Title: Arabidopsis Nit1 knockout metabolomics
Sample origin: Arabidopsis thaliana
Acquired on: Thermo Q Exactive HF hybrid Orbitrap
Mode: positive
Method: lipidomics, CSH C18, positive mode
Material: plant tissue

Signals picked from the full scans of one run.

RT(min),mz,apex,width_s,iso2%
6.19,223.6393,2.9e6,4,-
6.19,861.7711,6.7e5,4,-
6.19,223.1302,6.3e5,4,-
6.19,834.5312,6.2e5,4,-
6.19,878.5217,5.5e5,4,-
6.20,980.6473,5.0e6,3,-
6.20,751.5511,2.8e6,4,-
6.20,994.6648,2.8e6,4,-
6.20,720.5539,2.2e6,6,-
6.20,852.6713,1.6e6,4,-
6.20,1008.6815,1.1e6,4,-
6.20,996.6638,9.9e5,4,-
6.20,953.6018,8.3e5,3,-
6.20,568.4280,7.7e5,5,-
6.20,192.1411,6.9e5,3,-
6.20,886.2216,6.8e5,3,-
6.20,615.2464,5.9e5,4,-
6.20,824.6403,5.7e5,4,-
6.24,522.5978,1.9e6,3,-
6.24,796.6079,9.5e5,4,-
6.24,584.5262,5.9e5,2,-
6.24,915.5257,3.2e6,4,41
6.24,870.6217,1.3e6,3,20
6.24,782.6452,9.2e5,3,-
6.27,939.5493,2.6e6,3,35
6.27,543.4932,2.1e6,3,-
6.27,714.6564,1.4e6,4,-
6.27,766.6513,1.4e6,3,-
6.27,407.3678,1.3e6,4,-
6.27,475.4306,1.2e6,4,-
6.27,353.3207,1.1e6,4,-
6.27,597.5402,1.0e6,3,-
6.27,746.5710,1.0e6,3,-
6.27,748.6162,1.0e6,3,-
6.27,421.3834,9.8e5,3,-
6.27,896.6739,9.4e5,3,-
6.27,339.3052,8.8e5,8,-
6.27,257.2268,8.8e5,4,-
6.27,135.1170,8.7e5,3,-
6.27,245.2269,8.1e5,5,-
6.27,191.1796,7.5e5,3,-
6.27,529.4779,6.8e5,8,-
6.27,177.1641,6.8e5,4,-
6.27,448.8409,6.5e5,3,-
6.27,395.3677,5.6e5,3,-
6.27,169.9015,5.4e5,4,-
6.27,760.6991,4.1e6,3,17
6.27,203.1797,2.3e6,4,-
6.27,217.1953,1.9e6,3,-
6.27,759.6771,1.4e6,7,-
6.27,285.2581,1.2e6,3,-
6.27,478.3899,1.1e6,3,-
6.27,149.1327,1.1e6,3,-
6.27,552.4332,1.0e6,5,-
6.27,802.7451,1.0e6,3,-
6.27,189.1640,9.8e5,3,-
6.27,259.2423,8.8e5,3,-
6.27,810.6013,8.7e5,4,-
6.27,327.3050,8.4e5,4,-
6.27,163.1482,7.9e5,4,-
6.27,800.6584,7.7e5,8,-
6.27,812.6926,7.6e5,5,-
6.27,826.6775,7.6e5,3,-
6.27,231.2110,7.4e5,4,-
6.27,325.2896,7.0e5,4,-
6.27,151.0756,6.9e5,2,-
6.27,299.2738,5.9e5,3,-
6.27,461.4147,5.9e5,3,-
6.29,907.5336,1.3e6,5,-
6.29,214.1017,1.1e6,10,-
6.30,214.0742,5.7e5,13,-
6.32,552.5148,1.6e6,3,-
6.32,337.2740,4.9e6,3,-
6.32,789.6166,4.6e6,6,17
6.32,638.5734,4.2e6,3,11
6.32,753.6193,3.0e6,4,12
6.32,631.4707,2.7e6,3,13
6.32,593.5149,1.8e6,3,-
6.32,152.6323,1.6e6,2,-
6.32,152.6363,1.1e6,2,-
6.32,848.2728,9.1e5,3,77
6.32,263.2371,7.3e5,2,-
6.32,152.8832,6.7e5,2,-
6.32,673.4558,6.2e5,4,-
6.32,153.8711,5.2e5,2,-
6.33,271.2424,1.7e6,4,-
6.33,867.5430,1.1e6,3,23
6.33,782.6456,1.1e6,3,-
6.33,683.4845,8.1e5,4,-
6.33,866.5895,6.1e5,8,-
6.35,931.5953,1.2e6,4,22
6.37,324.2173,2.1e6,61,-
6.37,436.3426,5.6e5,6,-
6.38,301.1413,4.0e6,5,-
6.38,641.5122,3.4e6,4,11
6.38,413.2668,8.6e5,6,-
6.41,852.6548,2.7e6,3,17
6.41,830.6726,2.3e6,4,18
6.41,878.6702,2.2e6,4,16
6.41,794.5685,1.8e6,3,-
6.41,856.6886,1.6e6,4,14
6.41,887.5689,8.4e5,3,28
6.41,619.5473,7.5e5,4,-
6.41,816.5496,5.6e5,3,-
6.41,407.3678,1.5e6,5,-
6.41,892.6084,1.3e6,3,-
6.41,866.6649,7.5e5,3,-
6.42,753.6188,2.0e6,3,17
6.43,442.4049,3.3e6,3,6
6.43,840.6495,2.0e6,3,14
6.43,891.5652,1.7e6,4,-
6.43,896.6213,9.3e5,4,24
6.43,578.5306,6.0e5,10,-
6.43,395.3677,5.4e5,6,-
6.44,339.3053,1.3e6,4,-
6.44,463.4308,5.5e5,3,-
6.44,214.0803,1.3e6,8,-
6.47,553.5180,6.7e5,3,-
6.49,552.5147,1.6e6,3,-
6.49,223.3818,1.2e6,4,-
6.49,562.5356,1.0e6,4,-
6.49,980.6483,1.0e6,4,37
6.49,223.6323,8.9e5,4,-
6.49,223.3888,7.0e5,4,-
6.49,875.5703,6.0e5,3,-
6.49,565.5678,5.6e5,4,-
6.49,223.6394,5.3e5,4,-
6.49,768.5786,2.4e6,3,15
6.49,700.6482,7.3e5,3,-
6.49,410.7785,7.2e5,6,-
6.49,191.0706,7.2e5,5,-
6.51,209.0811,9.1e5,13,-
6.52,568.4283,2.9e6,5,-
6.52,862.6181,2.3e6,3,23
6.52,880.6296,2.0e6,4,24
6.52,773.5335,7.5e5,3,-
6.52,619.5294,6.3e5,3,-
6.52,838.6575,5.6e5,3,-
6.52,686.6457,5.5e5,3,-
6.52,641.5125,5.1e6,3,11
6.52,854.6652,5.7e5,4,-
6.53,214.1019,1.5e6,19,-
6.55,569.4353,5.3e6,7,-
6.55,165.1276,3.5e6,4,-
6.55,696.5919,3.2e6,3,12
6.55,701.5489,1.1e6,3,-
6.55,782.6459,1.1e6,4,-
6.55,413.2666,9.0e5,9,-
6.55,902.6117,7.4e5,4,22
6.55,858.6230,6.5e5,4,-
6.55,781.5812,6.4e5,4,-
6.56,759.6792,6.5e5,6,-
6.56,675.6068,5.4e5,3,-
6.57,301.1412,3.7e6,10,-
6.57,617.6027,1.6e6,4,15
6.57,475.4304,1.0e6,4,-
6.57,805.6121,1.3e6,3,15
6.57,760.6988,1.2e6,4,-
6.58,217.0888,1.1e6,63,-
6.58,543.4933,7.0e5,5,-
6.59,141.0006,4.4e6,40,-
6.59,214.1056,5.4e5,11,-
6.60,214.0803,1.5e6,42,-
6.61,730.6507,3.7e6,3,-
6.61,654.6038,3.5e6,2,12
6.61,800.6570,3.5e6,5,22
6.61,681.6247,3.4e6,6,-
6.61,562.5352,3.0e6,3,11
6.61,702.6018,2.6e6,2,13
6.61,570.4392,2.5e6,7,-
6.61,753.6176,2.3e6,3,20
6.61,826.6772,2.1e6,2,18
6.61,848.6593,1.9e6,2,19
6.61,363.2685,1.9e6,3,-
6.61,327.3048,1.8e6,3,-
6.61,735.6062,1.6e6,4,-
6.61,824.6172,1.6e6,4,-
6.61,820.5847,1.6e6,3,12
6.61,676.5849,1.5e6,2,-
6.61,585.5011,1.3e6,3,-
6.61,822.6438,8.8e5,3,9
6.61,434.8253,8.3e5,4,-
6.61,631.5823,6.3e5,2,-
6.61,608.5778,6.3e5,3,-
6.61,191.0705,5.9e5,4,-
6.61,842.5651,5.3e5,2,-
6.62,131.1625,1.7e6,7,-
6.62,285.2579,9.3e5,4,-
6.62,767.6558,5.8e5,2,-
6.64,635.6134,1.4e6,4,7
6.64,675.6063,5.7e5,3,-
6.65,751.5513,1.1e6,4,22
6.65,807.6290,7.0e5,3,-
6.65,629.5123,5.6e5,3,-
6.66,624.5568,1.2e6,3,13
6.67,163.1330,1.8e6,86,-
6.68,214.1018,1.2e6,8,-
6.68,160.0230,6.3e5,9,-
6.69,805.5895,2.3e6,4,21
6.69,847.5743,8.6e5,4,55
6.69,529.4044,6.9e5,3,-
6.69,857.6037,6.5e5,3,-
6.69,191.1068,5.0e6,3,-
6.69,812.6939,4.4e6,4,20
6.69,811.6724,2.3e6,4,-
6.69,407.3676,2.1e6,3,-
6.69,599.4829,2.0e6,3,13
6.69,475.4308,1.9e6,3,-
6.69,667.5454,1.9e6,3,12
6.69,339.3050,1.7e6,4,-
6.69,151.0755,1.4e6,3,-
6.69,489.3733,1.4e6,3,-
6.69,205.1225,1.3e6,4,-
6.69,557.4362,1.2e6,3,-
6.69,271.2423,1.2e6,3,-
6.69,421.3106,1.2e6,3,-
6.69,395.3676,1.2e6,4,-
6.69,463.3577,1.1e6,3,-
6.69,788.6086,1.1e6,7,-
6.69,217.1951,1.1e6,3,-
6.69,203.1796,9.1e5,3,-
6.69,281.1653,8.7e5,61,-
6.69,350.2546,8.4e5,61,-
6.69,187.4025,8.0e5,3,-
6.69,463.4302,8.0e5,3,-
6.69,395.2950,7.5e5,3,-
6.69,625.4986,7.5e5,3,-
6.69,163.1482,6.7e5,3,-
6.69,355.2636,6.5e5,3,-
6.69,393.3521,6.3e5,3,-
6.69,149.1327,6.1e5,3,-
6.69,219.1382,5.9e5,3,-
6.69,205.1953,5.6e5,2,-
6.69,325.2893,5.5e5,3,-
6.69,299.2009,5.4e5,3,-
6.69,245.2267,5.4e5,5,-
6.69,257.2266,5.3e5,4,-
6.70,697.6292,4.5e6,4,-
6.70,580.5461,1.7e6,4,-
6.70,480.5143,1.7e6,3,-
6.70,543.4931,1.4e6,3,-
6.70,531.4204,1.3e6,3,-
6.70,196.1616,9.7e5,4,-
6.70,748.6169,9.5e5,5,-
6.70,353.3207,7.0e5,4,-
6.70,259.2421,6.2e5,4,-
6.70,613.4982,6.2e5,3,-
6.70,739.6306,6.1e5,3,-
6.70,423.3263,6.0e5,3,-
6.70,983.2602,5.6e5,3,49
6.70,196.4125,5.6e5,3,-
6.70,381.3520,5.4e5,3,-
6.71,892.6857,3.3e6,4,17
6.71,732.6662,3.3e6,4,18
6.71,708.6508,1.1e6,5,-
6.71,816.6479,5.6e5,5,-
6.72,812.6194,1.8e6,4,-
6.72,862.6171,7.2e5,4,-
6.73,475.4149,4.5e6,3,7
6.73,531.4772,1.2e6,4,-
6.73,692.5991,7.1e5,4,-
6.73,576.5363,2.1e6,4,8
6.73,419.3524,1.7e6,4,-
6.73,137.1234,6.4e5,4,-
6.74,730.6511,1.2e6,3,-
6.74,165.1276,5.7e5,4,-
6.75,236.1679,2.0e6,58,-
6.75,569.4351,1.2e6,5,-
6.75,886.6924,9.8e5,3,25
6.75,907.5954,3.7e6,4,22
6.75,664.6031,1.2e6,4,7
6.78,551.5040,1.0e6,4,-
6.78,751.5516,6.9e5,4,-
6.78,586.5414,2.2e6,3,8
6.78,591.4967,2.1e6,4,-
6.78,686.6456,8.1e5,4,-
6.78,880.6280,6.1e5,4,-
6.81,617.6030,6.3e5,4,-
6.81,792.6361,6.9e5,4,-
6.81,214.1056,5.4e5,26,-
6.84,786.6762,1.8e6,5,-
6.84,751.6391,1.8e6,4,-
6.84,753.6167,1.6e6,4,14
6.84,791.6319,1.3e6,4,-
6.84,553.4411,5.4e6,5,9
6.84,748.6614,4.5e6,3,16
6.84,612.5571,4.1e6,4,11
6.84,617.5125,2.6e6,4,10
6.84,693.5651,1.3e6,4,11
6.84,750.6272,1.1e6,4,-
6.84,552.4333,8.9e5,5,-
6.84,800.6560,7.9e5,7,9
6.84,688.6089,6.2e5,5,-
6.84,790.6202,5.8e5,5,-
6.85,796.6098,6.5e5,4,-
6.85,767.6332,6.1e5,4,25
6.87,894.6203,2.4e6,5,-
6.87,191.1069,2.7e6,4,-
6.87,784.6613,2.3e6,5,-
6.87,842.6646,2.0e6,4,-
6.87,789.6168,1.1e6,5,-
6.87,916.6027,8.6e5,7,17
6.87,922.2916,7.9e5,3,60
6.87,862.6181,5.5e5,4,-
6.87,631.5818,5.3e5,4,-
6.90,737.6221,4.0e6,3,18
6.90,714.6561,2.7e6,3,13
6.90,638.6092,1.9e6,3,10
6.90,680.6223,1.9e6,3,-
6.90,131.1625,1.8e6,5,-
6.90,664.6251,1.7e6,3,-
6.90,869.5590,1.3e6,3,-
6.90,848.5812,9.2e5,5,-
6.90,760.6994,8.5e5,3,22
6.90,686.6072,7.8e5,3,-
6.90,694.6127,5.3e5,3,-
6.90,617.6028,3.6e6,3,13
6.90,424.7940,2.0e6,7,-
6.90,675.6063,1.4e6,3,6
6.90,660.5915,9.1e5,3,-
6.90,635.6135,7.8e5,3,-
6.90,436.3426,5.4e5,25,-
6.92,131.1630,1.5e6,2,-
6.92,857.6281,1.3e6,4,20
6.92,852.6733,1.3e6,4,-
6.93,682.6361,7.0e5,4,-
6.93,656.6198,6.9e5,4,-
6.93,880.6282,5.6e5,4,-
6.95,901.5489,2.1e6,5,34
6.95,850.6754,1.6e6,3,-
6.95,887.5691,1.1e6,4,23
6.95,828.6937,1.1e6,4,26
6.95,805.6113,8.9e5,3,16
6.95,668.6199,5.9e5,4,-
6.96,302.1448,1.0e6,17,-
6.99,301.1413,5.5e6,18,-
6.99,413.2667,1.5e6,10,-
6.99,695.6135,7.6e5,4,-
7.00,187.0577,6.6e5,57,-
7.00,188.0550,6.4e5,59,-
7.01,156.1133,1.1e6,61,-
7.02,141.0006,4.2e6,18,-
7.02,214.1021,1.5e6,16,-
7.02,214.0742,6.4e5,21,-
7.03,826.6333,3.7e6,4,20
7.03,822.6832,2.2e6,7,-
7.03,848.6164,1.1e6,4,-
7.03,648.5360,9.8e5,4,14
7.03,906.7018,7.9e5,3,-
7.04,214.0778,1.7e6,58,-
7.06,821.6799,3.5e6,6,-
7.06,822.5999,2.7e6,4,17
7.06,868.6809,1.6e6,4,19
7.06,844.5811,8.7e5,4,8
7.06,882.6443,7.9e5,6,-
7.06,806.5350,7.3e5,5,-
7.06,844.7551,6.5e5,6,-
7.06,823.6865,5.9e5,7,-
7.06,884.7194,5.7e5,3,-
7.06,880.6855,1.8e6,4,16
7.06,858.7042,1.5e6,4,18
7.07,214.1002,1.0e6,11,-
7.09,737.6221,1.2e6,4,-
7.10,679.6188,2.3e6,4,20
7.10,131.1625,1.8e6,14,-
7.10,732.6659,6.5e5,7,-
7.11,799.6441,3.9e6,5,-
7.11,789.6159,3.1e6,3,19
7.11,750.6271,1.4e6,4,-
7.11,425.8018,1.1e6,6,-
7.11,617.6030,9.3e5,4,-
7.11,805.6017,6.1e5,6,-
7.11,767.6348,6.0e5,4,-
7.11,812.6934,5.3e5,3,-
7.13,746.6102,1.0e6,3,-
7.13,638.5880,7.1e5,3,-
7.13,803.5965,3.2e6,6,-
7.13,807.6912,2.0e6,6,-
7.13,828.7608,1.8e6,6,-
7.13,800.6522,1.0e6,5,-
7.13,203.1796,8.1e5,6,-
7.13,217.1951,6.7e5,6,-
7.13,475.4305,6.1e5,8,-
7.13,543.4931,5.6e5,6,-
7.14,802.7360,1.8e6,6,-
7.14,233.1124,6.3e5,32,-
7.14,434.8252,5.4e5,5,-
7.15,327.3048,5.3e5,7,-
7.17,697.6291,1.7e6,9,-
7.17,829.7642,1.0e6,6,-
7.17,827.7398,7.4e5,6,-
7.18,209.0810,6.8e5,4,-
7.18,407.3676,6.7e5,12,-
7.18,191.0706,5.7e5,5,-
7.18,845.6277,1.3e6,3,14
7.18,818.2259,6.9e5,3,61
7.18,822.6850,6.0e5,3,-
7.19,470.4362,1.9e6,3,5
7.21,448.8410,1.5e6,3,-
7.21,271.2423,9.7e5,5,-
